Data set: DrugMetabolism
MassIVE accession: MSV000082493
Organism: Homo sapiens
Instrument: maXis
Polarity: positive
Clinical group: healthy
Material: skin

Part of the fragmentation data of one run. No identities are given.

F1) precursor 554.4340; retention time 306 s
idx	m/z	Height
1	89.055	630
2	133.083	1000
3	134.085	88
4	177.109	569
5	183.209	99
6	221.138	182
7	227.240	157
8	271.264	241
9	272.261	94
10	315.288	263
11	327.200	91
12	371.228	401
13	465.375	107
14	554.430	486

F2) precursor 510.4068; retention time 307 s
idx	m/z	Height
1	85.096	182
2	89.055	818
3	127.143	145
4	133.082	1000
5	141.158	117
6	177.109	344
7	178.116	179
8	183.210	235
9	283.176	123
10	327.201	299
11	328.209	94
12	397.274	128
13	455.322	119
14	510.406	395

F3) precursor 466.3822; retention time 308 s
idx	m/z	Height
1	89.054	1000
2	90.060	93
3	127.146	190
4	133.082	859
5	154.118	102
6	177.110	397
7	183.210	214
8	239.146	93
9	271.262	230
10	283.172	644
11	284.177	102
12	449.297	149
13	464.343	130
14	466.378	354

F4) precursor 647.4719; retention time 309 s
idx	m/z	Height
1	237.138	22
2	337.105	248
3	338.105	27
4	351.213	14
5	418.312	17
6	480.235	16
7	628.460	15
8	629.449	18
9	644.377	15
10	644.441	30
11	644.555	15
12	645.436	60
13	645.896	18
14	647.471	1000

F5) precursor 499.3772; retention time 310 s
idx	m/z	Height
1	106.049	9
2	172.102	9
3	232.130	14
4	473.285	9
5	496.343	19
6	496.373	11
7	496.402	14
8	497.279	25
9	497.361	218
10	499.375	1000

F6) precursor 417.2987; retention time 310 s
idx	m/z	Height
1	123.084	26
2	127.103	30
3	180.108	28
4	195.095	34
5	208.107	28
6	247.142	30
7	357.329	51
8	371.345	39
9	399.281	40
10	414.329	42
11	415.270	39
12	415.321	103
13	415.356	45
14	417.298	1000

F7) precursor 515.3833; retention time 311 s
idx	m/z	Height
1	371.253	32
2	380.299	14
3	397.270	38
4	399.285	114
5	400.295	25
6	415.275	19
7	441.302	13
8	457.334	43
9	512.339	18
10	513.354	303
11	515.386	1000

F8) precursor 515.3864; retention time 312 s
idx	m/z	Height
1	267.161	17
2	312.243	21
3	361.235	32
4	371.263	23
5	397.270	48
6	398.277	27
7	399.286	69
8	411.286	19
9	415.283	19
10	455.305	17
11	457.326	26
12	512.339	31
13	513.357	324
14	515.387	1000

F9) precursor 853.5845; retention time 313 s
idx	m/z	Height
1	215.131	14
2	348.368	13
3	365.142	24
4	427.346	13
5	495.345	27
6	525.314	14
7	525.368	14
8	597.408	23
9	849.623	27
10	850.520	18
11	850.657	16
12	851.546	19
13	851.626	19
14	853.584	1000

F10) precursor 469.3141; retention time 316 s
idx	m/z	Height
1	89.053	9
2	109.097	12
3	123.114	17
4	155.106	9
5	186.119	11
6	191.177	12
7	227.177	11
8	340.236	9
9	391.341	33
10	411.326	79
11	411.418	9
12	412.325	11
13	467.344	28
14	469.314	1000

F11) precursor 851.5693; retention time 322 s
idx	m/z	Height
1	263.241	15
2	283.259	20
3	284.263	15
4	365.134	14
5	443.314	16
6	475.326	17
7	529.365	16
8	589.495	15
9	847.563	61
10	848.521	36
11	848.557	30
12	849.329	16
13	849.587	85
14	851.571	1000

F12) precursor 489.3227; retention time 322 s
idx	m/z	Height
1	81.064	42
2	135.121	42
3	137.128	40
4	143.104	41
5	151.104	41
6	163.148	38
7	195.135	41
8	293.214	49
9	471.344	52
10	473.362	44
11	478.330	45
12	486.355	218
13	487.362	281
14	489.324	1000
